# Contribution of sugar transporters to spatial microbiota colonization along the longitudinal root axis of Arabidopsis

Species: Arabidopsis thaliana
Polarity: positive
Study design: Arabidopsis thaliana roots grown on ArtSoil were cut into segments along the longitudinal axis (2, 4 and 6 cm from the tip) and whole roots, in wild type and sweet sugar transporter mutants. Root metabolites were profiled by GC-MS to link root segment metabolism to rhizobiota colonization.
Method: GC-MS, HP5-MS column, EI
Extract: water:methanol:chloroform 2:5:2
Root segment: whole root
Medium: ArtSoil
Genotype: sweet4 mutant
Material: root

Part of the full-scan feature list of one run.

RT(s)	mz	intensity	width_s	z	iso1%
480	218.1	3.3e4	1	1	25
482	169.0	1.7e4	1	1	16
485	169.0	1.5e4	2	1	15
490	281.0	1.3e5	1	1	29
490	207.0	1.6e4	2	1	23
490	369.1	4.3e4	1	1	37
490	171.1	7.6e4	2	1	18
490	189.1	7.0e4	1	1	18
490	99.0	1.7e4	2	-	-
496	73.1	1.0e5	2	1	10
496	180.1	4.2e4	2	1	15
496	106.1	2.4e4	2	-	-
497	117.1	4.3e4	1	1	16
497	116.0	2.1e4	1	-	-
497	131.1	6.1e4	1	1	13
499	179.0	7.0e4	1	-	-
499	105.0	3.7e4	1	-	-
499	135.0	3.5e4	1	1	15
505	175.1	2.0e5	2	1	14
505	190.2	3.5e4	2	1	19
508	117.0	2.1e4	2	-	-
508	201.1	2.8e4	1	1	15
510	131.1	2.7e4	2	-	-
511	84.1	3.4e4	1	-	-
514	174.1	3.7e5	1	1	19
514	73.1	1.0e5	2	1	10
514	100.0	4.4e4	1	1	15
514	86.0	3.6e4	2	1	14
514	133.0	1.6e4	2	-	-
517	158.1	6.1e4	1	1	17
518	71.1	1.9e4	2	-	-
518	85.1	1.5e4	2	-	-
519	218.1	4.5e4	1	1	26
519	204.1	1.8e4	2	-	-
519	147.1	4.8e5	2	1	16
519	205.1	2.1e5	2	1	22
519	117.0	8.3e4	2	1	15
519	103.0	7.4e4	2	-	-
519	87.0	1.5e4	2	-	-
519	299.1	8.4e6	2	1	32
519	73.1	1.5e6	2	1	9
519	283.0	6.1e5	1	1	24
519	207.0	5.1e5	2	1	21
519	133.0	3.8e5	2	1	18
519	193.0	3.5e5	2	1	19
519	191.0	2.9e5	2	1	21
519	225.0	2.4e5	2	1	18
519	211.0	2.4e5	2	1	15
519	135.0	1.4e5	2	1	13
519	131.0	1.1e5	2	-	-
519	189.0	8.4e4	2	1	24
519	151.0	8.2e4	2	1	11
519	227.0	7.8e4	2	1	15
519	269.0	7.5e4	1	1	24
519	221.1	6.9e4	2	1	23
519	115.0	5.6e4	2	-	-
519	119.0	5.5e4	2	-	-
519	77.0	4.7e4	3	-	-
519	181.0	4.7e4	2	1	14
519	177.0	4.3e4	2	-	-
519	137.0	4.2e4	2	1	10
519	179.0	3.9e4	2	-	-
519	313.2	3.8e4	2	-	-
519	121.0	3.5e4	2	1	11
519	164.9	3.4e4	2	1	21
519	253.0	3.2e4	1	1	25
519	267.0	3.2e4	1	1	25
519	105.0	2.8e4	2	-	-
519	255.0	2.7e4	1	1	20
519	132.1	2.4e4	2	-	-
519	163.0	2.0e4	2	1	19
519	166.9	1.8e4	2	1	16
519	61.0	1.6e4	2	1	10
520	314.1	2.0e6	1	1	26
524	173.1	1.5e4	1	1	13
528	183.0	1.8e4	2	-	-
530	180.0	1.8e4	2	1	17
532	158.1	4.2e4	1	1	15
535	142.1	1.4e4	2	-	-
541	174.1	6.7e4	2	1	18
542	247.1	1.6e4	1	-	-
546	341.0	7.0e4	2	1	30
546	429.1	3.2e4	2	1	43
546	325.0	1.4e4	2	1	36
557	189.0	1.5e4	2	1	22
560	184.0	1.7e4	2	1	13
570	215.1	3.9e4	2	1	19
571	73.1	6.4e4	2	-	-
571	145.1	4.0e5	2	1	9
571	115.1	4.0e5	2	1	9
571	97.1	3.8e5	2	1	9
571	127.1	2.2e5	2	-	-
571	129.1	1.6e5	1	1	11
571	69.1	1.3e5	2	1	12
571	111.1	8.5e4	2	1	12
571	128.1	7.8e4	2	-	-
571	109.1	7.4e4	1	-	-
571	72.1	5.4e4	2	-	-
571	71.1	5.1e4	2	-	-
571	83.1	3.8e4	2	-	-
